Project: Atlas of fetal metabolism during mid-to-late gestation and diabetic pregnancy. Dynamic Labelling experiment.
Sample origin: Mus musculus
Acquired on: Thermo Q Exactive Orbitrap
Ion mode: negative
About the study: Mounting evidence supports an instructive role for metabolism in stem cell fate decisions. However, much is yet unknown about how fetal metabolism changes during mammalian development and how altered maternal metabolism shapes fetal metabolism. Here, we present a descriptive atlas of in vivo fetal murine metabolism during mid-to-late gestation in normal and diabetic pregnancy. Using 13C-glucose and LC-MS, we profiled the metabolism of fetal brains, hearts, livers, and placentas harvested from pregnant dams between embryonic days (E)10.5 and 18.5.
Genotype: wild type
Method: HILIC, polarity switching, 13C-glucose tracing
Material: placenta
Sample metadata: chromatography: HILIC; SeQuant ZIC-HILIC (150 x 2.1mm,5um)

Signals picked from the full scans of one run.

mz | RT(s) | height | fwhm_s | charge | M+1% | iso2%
417.1777 | 926 | 8.0e3 | 48 | - | - | -
430.8178 | 926 | 7.1e3 | 14 | - | - | -
236.8691 | 930 | 1.0e4 | 174 | - | - | -
398.8383 | 930 | 9.0e3 | 44 | - | - | -
116.9226 | 930 | 8.1e3 | 30 | - | - | -
192.1015 | 930 | 7.7e3 | 44 | - | - | -
499.9188 | 930 | 6.9e3 | 30 | - | - | -
310.9009 | 933 | 7.8e3 | 20 | - | - | -
542.7891 | 937 | 1.3e4 | 267 | - | - | -
296.9066 | 937 | 8.9e3 | 47 | - | - | -
156.8932 | 937 | 8.5e3 | 57 | - | - | -
378.8558 | 937 | 7.2e3 | 30 | - | - | -
239.8700 | 940 | 9.0e3 | 158 | - | - | -
116.9315 | 940 | 7.9e3 | 81 | - | - | -
520.8065 | 947 | 1.9e4 | 469 | - | - | -
191.0923 | 947 | 7.7e3 | 47 | - | - | -
536.7820 | 947 | 7.3e3 | 64 | - | - | -
525.9707 | 950 | 9.3e3 | 54 | - | - | -
200.1722 | 950 | 7.8e3 | 57 | - | - | -
138.9088 | 950 | 7.0e3 | 30 | - | - | -
116.0701 | 953 | 7.7e3 | 67 | - | - | -
194.9136 | 960 | 7.3e3 | 34 | - | - | -
166.0602 | 963 | 3.0e4 | 374 | - | - | -
476.8168 | 963 | 2.8e4 | 361 | - | - | -
155.0809 | 963 | 9.2e3 | 57 | - | - | -
130.0857 | 963 | 9.0e3 | 33 | - | - | -
212.0922 | 963 | 8.3e3 | 17 | - | - | -
169.1218 | 967 | 8.1e3 | 43 | - | - | -
158.0343 | 967 | 7.9e3 | 40 | - | - | -
262.9180 | 967 | 7.2e3 | 30 | - | - | -
437.8247 | 970 | 1.4e4 | 374 | - | - | -
386.8458 | 970 | 1.1e4 | 166 | - | - | -
492.7910 | 970 | 8.1e3 | 30 | - | - | -
191.0922 | 974 | 7.9e3 | 23 | - | - | -
233.9353 | 974 | 7.5e3 | 67 | - | - | -
436.8247 | 980 | 4.6e4 | 509 | - | - | -
312.1707 | 980 | 2.0e4 | 864 | - | - | -
184.9364 | 980 | 1.2e4 | 252 | - | - | -
165.0766 | 980 | 7.4e3 | 23 | - | - | -
166.0600 | 983 | 3.0e4 | 27 | - | - | -
350.8588 | 983 | 1.5e4 | 214 | - | - | -
290.8870 | 983 | 1.2e4 | 104 | - | - | -
366.8496 | 983 | 9.3e3 | 17 | - | - | -
276.9427 | 983 | 8.9e3 | 27 | - | - | -
426.8570 | 983 | 7.9e3 | 27 | - | - | -
296.9067 | 983 | 7.4e3 | 26 | - | - | -
448.8355 | 987 | 8.8e3 | 60 | - | - | -
124.9898 | 987 | 7.7e3 | 94 | - | - | -
355.0963 | 990 | 1.1e4 | 188 | - | - | -
116.9226 | 990 | 8.9e3 | 30 | - | - | -
105.0541 | 990 | 8.0e3 | 76 | - | - | -
458.8051 | 990 | 7.8e3 | 53 | - | - | -
461.1577 | 990 | 7.2e3 | 30 | - | - | -
166.0454 | 993 | 1.7e4 | 148 | - | - | -
430.8180 | 993 | 1.0e4 | 76 | - | - | -
210.0785 | 993 | 8.4e3 | 109 | - | - | -
356.8644 | 997 | 1.1e4 | 374 | - | - | -
153.0653 | 997 | 8.8e3 | 46 | - | - | -
185.9630 | 997 | 8.0e3 | 33 | - | - | -
94.9884 | 1000 | 8.3e3 | 30 | - | - | -
166.0601 | 1003 | 3.5e4 | 46 | - | - | -
452.7991 | 1003 | 1.0e4 | 150 | - | - | -
492.7916 | 1003 | 9.2e3 | 56 | - | - | -
174.9655 | 1003 | 9.2e3 | 33 | - | - | -
456.8247 | 1003 | 8.5e3 | 20 | - | - | -
478.8060 | 1003 | 8.4e3 | 33 | - | - | -
135.0660 | 1007 | 8.2e3 | 30 | - | - | -
191.0922 | 1007 | 7.7e3 | 20 | - | - | -
142.0394 | 1007 | 7.6e3 | 27 | - | - | -
94.9821 | 1010 | 1.4e4 | 53 | - | - | -
221.0804 | 1010 | 7.8e3 | 20 | - | - | -
454.8356 | 1013 | 1.1e4 | 260 | - | - | -
378.8559 | 1017 | 8.4e3 | 43 | - | - | -
226.1073 | 1017 | 7.4e3 | 36 | - | - | -
376.8585 | 1020 | 9.6e4 | 518 | - | - | -
94.9822 | 1020 | 1.7e4 | 96 | - | - | -
217.0715 | 1020 | 8.4e3 | 23 | - | - | -
190.0606 | 1023 | 8.2e3 | 43 | - | - | -
151.0609 | 1023 | 8.1e3 | 60 | - | - | -
582.7810 | 1023 | 7.7e3 | 43 | - | - | -
177.0401 | 1026 | 7.7e3 | 36 | - | - | -
208.0964 | 1030 | 9.8e3 | 76 | - | - | -
338.9871 | 1030 | 8.8e3 | 26 | - | - | -
141.0541 | 1030 | 8.1e3 | 125 | - | - | -
150.0003 | 1033 | 9.2e3 | 93 | - | - | -
260.1281 | 1033 | 8.5e3 | 20 | - | - | -
306.9203 | 1033 | 7.8e3 | 13 | - | - | -
297.2422 | 1036 | 9.3e3 | 175 | - | - | -
71.0123 | 1036 | 7.4e3 | 122 | - | - | -
276.9427 | 1036 | 7.4e3 | 36 | - | - | -
358.8465 | 1040 | 1.3e4 | 109 | - | - | -
180.0763 | 1043 | 7.5e3 | 60 | - | - | -
182.9871 | 1046 | 8.9e3 | 17 | - | - | -
250.0354 | 1046 | 8.2e3 | 95 | - | - | -
149.0591 | 1046 | 7.1e3 | 23 | - | - | -
385.8590 | 1050 | 1.4e4 | 322 | - | - | -
442.8303 | 1050 | 1.3e4 | 306 | - | - | -
380.8731 | 1050 | 8.8e3 | 26 | - | - | -
221.0806 | 1050 | 7.8e3 | 17 | - | - | -
208.9331 | 1053 | 1.7e4 | 86 | - | - | -
118.9312 | 1053 | 9.2e3 | 224 | - | - | -
114.9500 | 1053 | 8.8e3 | 53 | - | - | -
156.9068 | 1056 | 1.6e4 | 324 | - | - | -
498.7981 | 1056 | 1.6e4 | 397 | - | - | -
347.8570 | 1059 | 9.3e3 | 53 | - | - | -
149.0533 | 1059 | 8.4e3 | 65 | - | - | -
319.8975 | 1059 | 8.0e3 | 56 | - | - | -
136.8901 | 1059 | 7.8e3 | 23 | - | - | -
274.8793 | 1063 | 9.3e3 | 66 | - | - | -
160.8911 | 1063 | 8.5e3 | 66 | - | - | -
166.0602 | 1066 | 3.8e4 | 43 | - | - | -
134.8930 | 1066 | 2.0e4 | 79 | - | - | -
377.8401 | 1066 | 9.8e3 | 125 | - | - | -
224.0816 | 1066 | 9.4e3 | 46 | - | - | -
292.8904 | 1069 | 8.3e3 | 39 | - | - | -
176.0814 | 1073 | 8.7e3 | 29 | - | - | -
358.8905 | 1076 | 7.9e3 | 36 | - | - | -
430.8175 | 1079 | 1.0e4 | 43 | - | - | -
159.0295 | 1079 | 1.0e4 | 20 | - | - | -
139.9739 | 1079 | 7.7e3 | 23 | - | - | -
153.0905 | 1079 | 7.6e3 | 29 | - | - | -
336.8663 | 1082 | 1.1e5 | 508 | - | - | -
94.9823 | 1082 | 1.7e4 | 29 | - | - | -
96.9911 | 1082 | 9.9e3 | 13 | - | - | -
172.9910 | 1082 | 8.3e3 | 20 | - | - | -
116.0701 | 1082 | 8.1e3 | 36 | - | - | -
414.8431 | 1086 | 6.0e4 | 502 | - | - | -
392.8327 | 1086 | 2.2e4 | 502 | - | - | -
452.7988 | 1086 | 1.1e4 | 124 | - | - | -
255.9173 | 1089 | 2.8e4 | 441 | - | - | -
262.1437 | 1089 | 9.5e3 | 379 | - | - | -
208.0964 | 1089 | 8.8e3 | 46 | - | - | -
150.0002 | 1092 | 1.0e4 | 33 | - | - | -
168.0399 | 1092 | 9.0e3 | 33 | - | - | -
219.9385 | 1092 | 8.8e3 | 26 | - | - | -
153.0653 | 1096 | 2.9e4 | 39 | - | - | -
436.8670 | 1096 | 1.0e4 | 125 | - | - | -
378.8557 | 1096 | 9.2e3 | 33 | - | - | -
458.8497 | 1096 | 8.4e3 | 26 | - | - | -
182.9870 | 1096 | 8.1e3 | 30 | - | - | -
253.0850 | 1099 | 9.9e3 | 56 | - | - | -
547.9526 | 1102 | 1.9e4 | 448 | - | - | -
393.8609 | 1102 | 1.3e4 | 409 | - | - | -
295.9097 | 1102 | 1.0e4 | 95 | - | - | -
574.7807 | 1102 | 9.5e3 | 29 | - | - | -
131.0697 | 1102 | 9.3e3 | 157 | - | - | -
415.8430 | 1105 | 1.4e4 | 486 | - | - | -
269.2111 | 1105 | 9.2e3 | 46 | - | - | -
274.8909 | 1105 | 8.3e3 | 52 | - | - | -
305.2141 | 1109 | 8.5e3 | 33 | - | - | -
510.8735 | 1112 | 1.1e4 | 238 | - | - | -
416.8304 | 1112 | 1.0e4 | 46 | - | - | -
355.0962 | 1112 | 9.1e3 | 86 | - | - | -
205.1583 | 1112 | 8.2e3 | 30 | - | - | -
332.8950 | 1115 | 3.6e4 | 428 | - | - | -
334.8838 | 1115 | 1.2e4 | 150 | - | - | -
496.8345 | 1115 | 1.1e4 | 232 | - | - | -
644.8152 | 1115 | 9.6e3 | 102 | - | - | -
430.8170 | 1115 | 9.3e3 | 56 | - | - | -
117.0442 | 1115 | 9.3e3 | 39 | - | - | -
71.0123 | 1115 | 8.9e3 | 36 | - | - | -
204.0875 | 1115 | 8.7e3 | 29 | - | - | -
336.8970 | 1115 | 8.4e3 | 39 | - | - | -
392.8615 | 1119 | 6.0e4 | 449 | - | - | -
256.9145 | 1119 | 1.9e4 | 481 | - | - | -
354.9015 | 1119 | 1.7e4 | 321 | - | - | -
312.9022 | 1119 | 1.4e4 | 372 | - | - | -
366.0458 | 1119 | 1.1e4 | 43 | - | - | -
192.0216 | 1119 | 9.4e3 | 69 | - | - | -
484.8772 | 1122 | 1.6e4 | 92 | - | - | -
377.8580 | 1122 | 1.6e4 | 508 | - | - | -
281.2474 | 1122 | 1.0e4 | 42 | - | - | -
183.1011 | 1122 | 9.9e3 | 135 | - | - | -
125.0592 | 1122 | 9.9e3 | 175 | - | - | -
377.1405 | 1122 | 8.9e3 | 115 | - | - | -
161.0815 | 1122 | 8.7e3 | 36 | - | - | -
394.8584 | 1122 | 8.4e3 | 33 | - | - | -
200.0923 | 1122 | 7.3e3 | 75 | - | - | -
177.0905 | 1125 | 9.8e3 | 115 | - | - | -
292.8737 | 1125 | 8.9e3 | 92 | - | - | -
525.9705 | 1128 | 1.2e4 | 174 | - | - | -
454.8356 | 1128 | 1.2e4 | 98 | - | - | -
185.0449 | 1128 | 8.8e3 | 82 | - | - | -
432.8536 | 1128 | 8.4e3 | 29 | - | - | -
192.0763 | 1128 | 8.3e3 | 49 | - | - | -
94.9946 | 1132 | 1.1e4 | 42 | - | - | -
378.8561 | 1132 | 7.7e3 | 16 | - | - | -
315.8838 | 1135 | 3.7e4 | 435 | - | - | -
94.9822 | 1135 | 1.6e4 | 147 | - | - | -
248.0784 | 1138 | 8.2e3 | 23 | - | - | -
542.7890 | 1141 | 1.2e4 | 49 | - | - | -
233.9229 | 1141 | 8.8e3 | 39 | - | - | -
168.0762 | 1141 | 8.7e3 | 43 | - | - | -
354.8891 | 1141 | 8.6e3 | 16 | - | - | -
181.0603 | 1141 | 8.5e3 | 20 | - | - | -
458.8493 | 1141 | 8.2e3 | 29 | - | - | -
662.8256 | 1145 | 1.0e4 | 33 | - | - | -
208.0964 | 1151 | 9.4e3 | 42 | - | - | -
109.0279 | 1151 | 9.4e3 | 23 | - | - | -
260.1280 | 1151 | 8.4e3 | 102 | - | - | -
337.8656 | 1158 | 2.1e4 | 492 | - | - | -
354.8767 | 1161 | 8.7e4 | 505 | - | - | -
296.8737 | 1161 | 2.3e4 | 458 | - | - | -
354.9197 | 1164 | 1.1e4 | 168 | - | - | -
96.9911 | 1168 | 8.9e3 | 92 | - | - | -
398.8387 | 1171 | 1.1e4 | 266 | - | - | -
460.8412 | 1171 | 1.1e4 | 52 | - | - | -
194.9631 | 1174 | 2.9e4 | 331 | - | - | -
144.1095 | 1174 | 9.3e3 | 209 | - | - | -
168.0763 | 1174 | 9.1e3 | 26 | - | - | -
210.9247 | 1174 | 8.1e3 | 29 | - | - | -
118.0074 | 1177 | 1.6e5 | 458 | - | - | -
276.9427 | 1177 | 1.1e4 | 167 | - | - | -
397.8361 | 1177 | 1.0e4 | 88 | - | - | -
294.9103 | 1181 | 7.6e4 | 488 | - | - | -
332.9072 | 1181 | 1.9e4 | 298 | - | - | -
204.0874 | 1181 | 9.2e3 | 52 | - | - | -
209.0893 | 1184 | 1.1e4 | 62 | - | - | -
234.9559 | 1187 | 1.3e4 | 226 | - | - | -
338.8628 | 1187 | 1.2e4 | 295 | - | - | -
158.0707 | 1187 | 8.1e3 | 26 | - | - | -
141.0541 | 1190 | 9.7e3 | 65 | - | - | -
295.9096 | 1190 | 9.1e3 | 29 | - | - | -
250.0354 | 1190 | 8.6e3 | 43 | - | - | -
366.0457 | 1190 | 8.5e3 | 19 | - | - | -
155.9577 | 1194 | 2.8e4 | 400 | - | - | -
156.9549 | 1194 | 1.4e4 | 154 | - | - | -
652.7575 | 1194 | 1.3e4 | 358 | - | - | -
400.8657 | 1194 | 1.2e4 | 75 | - | - | -
358.8466 | 1194 | 1.1e4 | 69 | - | - | -
80.0102 | 1194 | 9.5e3 | 26 | - | - | -
158.0455 | 1194 | 9.4e3 | 33 | - | - | -
125.0592 | 1194 | 8.9e3 | 16 | - | - | -
137.0703 | 1194 | 8.2e3 | 39 | - | - | -
94.9946 | 1197 | 1.1e4 | 33 | - | - | -
208.9331 | 1200 | 1.5e4 | 104 | - | - | -
430.8180 | 1200 | 7.8e3 | 26 | - | - | -
134.8930 | 1207 | 1.2e4 | 72 | - | - | -
469.9756 | 1210 | 1.4e4 | 407 | - | - | -
360.8866 | 1210 | 9.1e3 | 26 | - | - | -
492.8327 | 1213 | 2.4e4 | 324 | - | - | -
377.1405 | 1213 | 1.0e4 | 46 | - | - | -
177.0905 | 1213 | 9.3e3 | 33 | - | - | -
442.8302 | 1213 | 8.7e3 | 39 | - | - | -
96.0439 | 1213 | 8.3e3 | 20 | - | - | -
220.0826 | 1213 | 8.0e3 | 29 | - | - | -
385.8589 | 1216 | 9.9e3 | 42 | - | - | -
209.0892 | 1216 | 9.0e3 | 23 | - | - | -
292.8736 | 1216 | 8.5e3 | 30 | - | - | -
488.8610 | 1220 | 2.8e4 | 305 | - | - | -
242.1027 | 1220 | 1.1e4 | 46 | - | - | -
274.8909 | 1220 | 9.6e3 | 40 | - | - | -
354.8890 | 1220 | 9.4e3 | 43 | - | - | -
274.9172 | 1220 | 9.0e3 | 42 | - | - | -
132.0286 | 1223 | 1.2e4 | 59 | - | - | -
252.9507 | 1223 | 9.6e3 | 29 | - | - | -
644.8153 | 1223 | 8.7e3 | 42 | - | - | -
96.9911 | 1226 | 9.1e3 | 30 | - | - | -
254.9298 | 1233 | 3.2e4 | 318 | - | - | -
288.0690 | 1233 | 2.3e4 | 304 | - | - | -
170.0806 | 1233 | 1.9e4 | 565 | - | - | -
514.8141 | 1236 | 9.9e3 | 39 | - | - | -
270.8923 | 1239 | 1.9e4 | 338 | - | - | -
253.0846 | 1239 | 1.1e4 | 30 | - | - | -
214.9375 | 1243 | 1.2e4 | 269 | - | - | -
158.0708 | 1243 | 1.0e4 | 52 | - | - | -
182.9870 | 1243 | 9.8e3 | 26 | - | - | -
158.0455 | 1243 | 9.7e3 | 36 | - | - | -
210.0767 | 1246 | 1.0e4 | 46 | - | - | -
173.9683 | 1249 | 1.7e4 | 374 | - | - | -
146.9858 | 1249 | 1.1e4 | 36 | - | - | -
137.0228 | 1249 | 1.1e4 | 193 | - | - | -
99.0265 | 1249 | 1.1e4 | 62 | - | - | -
370.8916 | 1253 | 3.1e4 | 265 | - | - | -
174.9655 | 1253 | 1.4e4 | 324 | - | - | -
248.0783 | 1253 | 1.3e4 | 43 | - | - | -
183.1011 | 1253 | 1.1e4 | 46 | - | - | -
370.8502 | 1256 | 1.5e4 | 469 | - | - | -
71.0123 | 1256 | 1.1e4 | 56 | - | - | -
233.9353 | 1259 | 1.4e4 | 325 | - | - | -
184.9364 | 1259 | 1.1e4 | 118 | - | - | -
232.9357 | 1263 | 1.1e5 | 401 | - | - | -
392.8739 | 1263 | 1.9e4 | 308 | - | - | -
552.7989 | 1263 | 1.9e4 | 364 | - | - | -
414.8559 | 1263 | 1.8e4 | 275 | - | - | -
630.7753 | 1263 | 1.7e4 | 301 | - | - | -
94.9944 | 1263 | 1.4e4 | 79 | - | - | -
412.8606 | 1263 | 1.3e4 | 386 | - | - | -
388.0278 | 1263 | 1.2e4 | 341 | - | - | -
242.1028 | 1263 | 1.2e4 | 42 | - | - | -
510.8733 | 1263 | 1.1e4 | 82 | - | - | -
122.0708 | 1263 | 1.0e4 | 85 | - | - | -
154.9705 | 1266 | 9.7e4 | 291 | - | - | -
156.9550 | 1266 | 1.7e4 | 69 | - | - | -
507.9602 | 1266 | 1.6e4 | 321 | - | - | -
198.9652 | 1266 | 1.5e4 | 371 | - | - | -
355.0963 | 1266 | 1.1e4 | 82 | - | - | -
354.9197 | 1266 | 1.0e4 | 23 | - | - | -
566.8377 | 1269 | 3.1e4 | 295 | - | - | -
526.8457 | 1269 | 1.9e4 | 275 | - | - | -
470.8508 | 1269 | 1.8e4 | 285 | - | - | -
432.8965 | 1269 | 1.3e4 | 398 | - | - | -
154.0242 | 1269 | 9.7e3 | 26 | - | - | -
252.9433 | 1272 | 2.6e4 | 324 | - | - | -
352.8815 | 1272 | 2.6e4 | 262 | - | - | -
276.9249 | 1272 | 1.6e4 | 285 | - | - | -
145.0391 | 1272 | 1.1e4 | 46 | - | - | -
251.9459 | 1276 | 3.8e4 | 387 | - | - | -
408.8972 | 1276 | 3.8e4 | 108 | - | - | -
334.8836 | 1276 | 1.3e4 | 72 | - | - | -
292.9151 | 1279 | 4.9e4 | 282 | - | - | -
310.9130 | 1279 | 4.2e4 | 391 | - | - | -
388.8900 | 1279 | 2.9e4 | 121 | - | - | -
94.9946 | 1279 | 1.4e4 | 26 | - | - | -
276.9425 | 1279 | 1.3e4 | 59 | - | - | -
220.0825 | 1279 | 1.1e4 | 52 | - | - | -
644.8153 | 1279 | 1.1e4 | 33 | - | - | -
226.0719 | 1279 | 9.9e3 | 121 | - | - | -
144.0187 | 1279 | 9.6e3 | 33 | - | - | -
662.8258 | 1279 | 9.1e3 | 59 | - | - | -
162.9559 | 1282 | 5.0e4 | 262 | - | - | -
232.9480 | 1282 | 3.6e4 | 275 | - | - | -
411.0878 | 1282 | 1.3e4 | 69 | - | - | -
277.1831 | 1282 | 1.3e4 | 20 | - | - | -
192.0216 | 1282 | 1.2e4 | 105 | - | - | -
210.0764 | 1282 | 1.0e4 | 26 | - | - | -
253.0849 | 1282 | 9.8e3 | 33 | - | - | -
484.8771 | 1285 | 2.8e4 | 79 | - | - | -
316.8811 | 1285 | 2.3e4 | 425 | - | - | -
410.8839 | 1285 | 1.9e4 | 334 | - | - | -
160.0611 | 1285 | 1.1e4 | 72 | - | - | -
106.0475 | 1285 | 1.1e4 | 72 | - | - | -
208.0963 | 1285 | 1.1e4 | 108 | - | - | -
407.8999 | 1289 | 6.5e4 | 118 | - | - | -
330.8580 | 1289 | 1.9e4 | 368 | - | - | -
96.0439 | 1289 | 1.1e4 | 62 | - | - | -
274.8909 | 1289 | 1.0e4 | 46 | - | - | -
448.8688 | 1292 | 3.7e4 | 265 | - | - | -
352.8401 | 1292 | 1.4e4 | 405 | - | - | -
184.9364 | 1292 | 1.0e4 | 20 | - | - | -
220.9472 | 1292 | 1.0e4 | 52 | - | - | -
136.9898 | 1295 | 2.2e4 | 304 | - | - | -
214.9251 | 1295 | 2.0e4 | 344 | - | - | -
136.9474 | 1299 | 2.5e4 | 400 | - | - | -
377.1402 | 1299 | 1.3e4 | 20 | - | - | -
161.0816 | 1299 | 1.2e4 | 173 | - | - | -
514.8140 | 1299 | 1.0e4 | 52 | - | - | -
430.8580 | 1302 | 2.0e4 | 255 | - | - | -
525.9702 | 1302 | 1.3e4 | 115 | - | - | -
118.0031 | 1302 | 1.1e4 | 66 | - | - | -
226.1072 | 1302 | 9.8e3 | 26 | - | - | -
227.0913 | 1302 | 8.7e3 | 26 | - | - | -
156.9548 | 1305 | 1.3e4 | 30 | - | - | -
262.1437 | 1305 | 1.3e4 | 206 | - | - | -
343.0617 | 1305 | 1.1e4 | 36 | - | - | -
355.0963 | 1305 | 1.1e4 | 46 | - | - | -
96.9957 | 1312 | 2.0e4 | 337 | - | - | -
366.8492 | 1312 | 1.3e4 | 59 | - | - | -
76.9809 | 1315 | 1.7e4 | 344 | - | - | -
156.9546 | 1315 | 1.2e4 | 46 | - | - | -
121.0643 | 1315 | 9.3e3 | 46 | - | - | -
146.9858 | 1315 | 9.2e3 | 26 | - | - | -
310.8843 | 1315 | 9.2e3 | 36 | - | - | -
447.9940 | 1318 | 2.5e4 | 337 | - | - | -
166.0454 | 1318 | 2.1e4 | 216 | - | - | -
240.1420 | 1318 | 1.8e4 | 180 | - | - | -
94.9822 | 1318 | 1.5e4 | 49 | - | - | -
143.0335 | 1318 | 1.2e4 | 52 | - | - | -
241.2160 | 1318 | 1.1e4 | 33 | - | - | -
569.9347 | 1321 | 1.5e4 | 462 | - | - | -
210.0765 | 1321 | 1.2e4 | 23 | - | - | -
312.1707 | 1325 | 1.1e4 | 26 | - | - | -
330.9982 | 1325 | 1.1e4 | 23 | - | - | -
114.9565 | 1328 | 1.1e4 | 30 | - | - | -
94.0074 | 1331 | 2.4e4 | 271 | - | - | -
169.0855 | 1331 | 1.3e4 | 765 | - | - | -
183.1010 | 1331 | 9.3e3 | 42 | - | - | -
219.0509 | 1335 | 1.2e4 | 29 | - | - | -
321.0098 | 1335 | 1.0e4 | 29 | - | - | -
354.8889 | 1338 | 1.0e4 | 32 | - | - | -
514.8141 | 1338 | 9.4e3 | 13 | - | - | -
276.8997 | 1341 | 4.7e4 | 478 | - | - | -
88.0025 | 1341 | 1.1e4 | 39 | - | - | -
84.0440 | 1341 | 1.1e4 | 29 | - | - | -
92.0320 | 1341 | 1.1e4 | 85 | - | - | -
358.8472 | 1341 | 1.1e4 | 23 | - | - | -
242.1027 | 1341 | 9.8e3 | 32 | - | - | -
294.9222 | 1344 | 1.8e4 | 278 | - | - | -
398.8388 | 1344 | 1.2e4 | 16 | - | - | -
416.8515 | 1347 | 3.2e4 | 42 | - | - | -
224.9144 | 1347 | 1.6e4 | 26 | - | - | -
234.9558 | 1347 | 1.6e4 | 75 | - | - | -
498.7976 | 1347 | 1.4e4 | 42 | - | - | -
128.0701 | 1347 | 1.4e4 | 170 | - | - | -
199.0961 | 1347 | 1.4e4 | 762 | - | - | -
290.8872 | 1347 | 1.2e4 | 23 | - | - | -
316.8918 | 1351 | 5.2e4 | 49 | - | - | -
342.8708 | 1351 | 2.8e4 | 49 | - | - | -
442.8296 | 1351 | 1.2e4 | 13 | - | - | -
100.0024 | 1354 | 6.0e4 | 124 | - | - | -
